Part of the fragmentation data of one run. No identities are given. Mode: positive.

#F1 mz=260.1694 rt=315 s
- s (above 20% of base peak): 146.062 147.066 175.065 260.166
- m (5-20%): 157.053 176.068 186.050 188.073 245.110
- w (below 5%): 134.056

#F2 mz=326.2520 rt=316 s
- s (above 20% of base peak): 159.070 172.072 184.077 198.091 324.235 326.253
- m (5-20%): 118.034 146.031 155.071 160.078 180.045 183.068 185.079 190.031 199.101 210.095 226.123 289.302

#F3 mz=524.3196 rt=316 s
- s (above 20% of base peak): 153.125 211.129 357.188 381.265
- m (5-20%): 95.088 129.055 135.117 169.050 171.136 187.063 197.082 281.147 287.124 305.137 313.092 358.194 415.243 433.249

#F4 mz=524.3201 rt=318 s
- s (above 20% of base peak): 154.128 169.045 211.132 357.189 381.263
- m (5-20%): 135.128 146.062 153.141 172.137 187.057 193.120 245.100 313.938 360.121 363.248 424.281 432.116 494.775

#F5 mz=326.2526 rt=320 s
- s (above 20% of base peak): 172.074 173.076 183.068 185.086 324.230
- m (5-20%): 159.072 160.076 168.080 174.082 184.078 186.072 190.038 191.038 198.096 199.090 200.109 214.121 242.155

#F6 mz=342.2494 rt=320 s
- s (above 20% of base peak): 159.073 172.090 175.068 176.069 186.057 188.074 241.144 324.233
- m (5-20%): 102.090 173.083 184.072 217.072 244.123 254.143 263.122 270.148 313.205 322.340

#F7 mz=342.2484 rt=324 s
- s (above 20% of base peak): 156.136 156.965 158.066 159.065 162.061 172.078 175.061 176.072 184.073 185.091 188.069 198.085 200.108 214.113 230.118 296.303 323.346 324.232

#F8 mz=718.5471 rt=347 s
- s (above 20% of base peak): 577.522 578.524
- m (5-20%): 151.151 178.168 221.233 265.260 266.250 313.271 314.288 339.303 575.503 578.644 579.525 580.531
- w (below 5%): 155.023 239.234 280.256 283.316

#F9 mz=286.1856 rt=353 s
- s (above 20% of base peak): 146.060 147.064 159.067 175.063 184.078 186.059 188.070 189.083
- m (5-20%): 107.089 111.083 156.080 162.053 174.055 176.082 183.068 194.104 198.094 200.064

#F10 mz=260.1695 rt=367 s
- s (above 20% of base peak): 146.061 147.072 159.072 172.078 175.064 176.065 189.084 190.076 258.147
- m (5-20%): 133.053 177.080 186.063

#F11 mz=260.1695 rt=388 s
- s (above 20% of base peak): 175.065
- m (5-20%): 133.053 146.061 147.066 158.061 159.064 162.053 163.060 172.078 176.064 186.076 187.063 188.073 244.182 258.162

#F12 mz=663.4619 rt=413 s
- s (above 20% of base peak): 383.140 439.206 440.205 495.265 496.269 551.328 552.333 607.391
- m (5-20%): 327.080 363.168 384.141 608.392 609.401
- w (below 5%): 600.747

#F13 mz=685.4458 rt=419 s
- s (above 20% of base peak): 685.440
- w (below 5%): 82.071 111.050 209.845 235.046 356.188 440.217 495.265 527.028 528.522 552.340 587.030 609.291 609.401 643.288 644.289 645.318 683.209

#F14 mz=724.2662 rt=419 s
- s (above 20% of base peak): 685.437 686.439
- m (5-20%): 683.237 684.241 685.232

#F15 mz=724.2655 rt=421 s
- s (above 20% of base peak): 685.437 686.439
- m (5-20%): 683.234 685.227
- w (below 5%): 684.236

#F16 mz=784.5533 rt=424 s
- s (above 20% of base peak): 122.097 123.088
- m (5-20%): 124.090 142.023 229.095 286.177 522.357 607.400 664.464

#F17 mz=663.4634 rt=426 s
- s (above 20% of base peak): 383.140 439.204 495.267 496.265 551.329 552.326 607.392
- m (5-20%): 327.074 440.207 608.397
- w (below 5%): 441.199

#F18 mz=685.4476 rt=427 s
- s (above 20% of base peak): 383.131 473.082 497.275 608.376

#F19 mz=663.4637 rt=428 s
- s (above 20% of base peak): 383.140 439.200 495.265 496.264 551.328 552.332 607.389
- m (5-20%): 327.079 440.204 553.328 608.392
- w (below 5%): 308.116 363.172 384.146 441.202

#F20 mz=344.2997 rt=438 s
- s (above 20% of base peak): 344.295
- m (5-20%): 183.189 328.271 329.275 341.249
- w (below 5%): 188.078 230.155 234.110 240.235 241.241 245.180 275.084 299.175 314.251 330.273

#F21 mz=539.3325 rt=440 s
- s (above 20% of base peak): 441.211 497.280 498.278
- m (5-20%): 133.982 193.200 254.296 341.310 345.350 494.322 499.294 537.233 537.407 539.335
- w (below 5%): 441.360 442.175 489.233

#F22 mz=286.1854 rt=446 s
- s (above 20% of base peak): 175.062 186.055 286.183
- m (5-20%): 146.065 147.067 159.065 173.083 174.057 176.070 184.073 187.060 188.069 200.082 203.105
- w (below 5%): 162.061 198.094 199.105 217.156

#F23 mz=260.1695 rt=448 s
- s (above 20% of base peak): 175.065 188.071 260.166
- m (5-20%): 133.054 146.062 147.068 159.065 189.084 258.148
- w (below 5%): 148.064 162.069 173.083 176.066 186.088 190.085 202.070 230.031

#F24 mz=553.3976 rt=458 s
- s (above 20% of base peak): 313.183
- m (5-20%): 263.198 314.185
- w (below 5%): 315.179

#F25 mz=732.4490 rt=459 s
- s (above 20% of base peak): 159.080 184.075 191.140 258.152 338.111 370.123 470.200 526.275 528.267 555.381 676.372
- m (5-20%): 198.094 199.091 251.184 453.194 459.260 527.270 677.394

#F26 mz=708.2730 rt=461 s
- s (above 20% of base peak): 667.247 668.250 669.243
- m (5-20%): 299.034 317.046 333.058 335.027 383.097 385.084 415.109 433.118 651.213 652.212 670.248 671.235 685.275
- w (below 5%): 361.056 477.171

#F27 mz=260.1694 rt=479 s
- s (above 20% of base peak): 175.064 260.166
- m (5-20%): 146.060 147.068 176.072 186.059 188.070
- w (below 5%): 133.054 159.071 160.063 162.053 174.058 177.107 199.065 235.076 247.140 258.149

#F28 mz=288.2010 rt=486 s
- s (above 20% of base peak): 147.071 175.063 186.055 188.071 286.179
- m (5-20%): 146.060 158.064 159.064 161.048 162.053 172.075 177.131 187.062 190.081 198.085 200.066 201.077 244.132

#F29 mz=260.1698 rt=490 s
- s (above 20% of base peak): 175.062 260.166
- m (5-20%): 146.060 158.056 159.064 162.052 176.068 186.070 188.068 258.154
- w (below 5%): 104.050 119.089 147.067 157.069 172.077 174.048 189.057 199.064

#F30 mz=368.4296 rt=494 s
- s (above 20% of base peak): 151.142 165.019

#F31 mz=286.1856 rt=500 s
- s (above 20% of base peak): 130.070 159.069 174.055 175.062 176.065 186.057 189.073 198.087
- m (5-20%): 146.057 147.076 158.059 188.064 200.085 201.079 202.105 212.122 223.046 240.233

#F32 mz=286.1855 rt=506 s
- s (above 20% of base peak): 175.063 186.056 188.072
- m (5-20%): 129.062 146.059 147.070 153.969 161.048 171.067 172.077 174.058 176.080 184.075 187.055 189.077 200.077 226.117 240.223

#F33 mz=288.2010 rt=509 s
- s (above 20% of base peak): 175.065 186.058 286.182 288.198
- m (5-20%): 132.085 145.061 146.059 156.088 162.051 176.068 184.069 189.073 200.073 202.093
- w (below 5%): 147.067 174.049 188.072 214.095

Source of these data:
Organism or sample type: Pseudomonas aeruginosa
MS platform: microTOF LC
Run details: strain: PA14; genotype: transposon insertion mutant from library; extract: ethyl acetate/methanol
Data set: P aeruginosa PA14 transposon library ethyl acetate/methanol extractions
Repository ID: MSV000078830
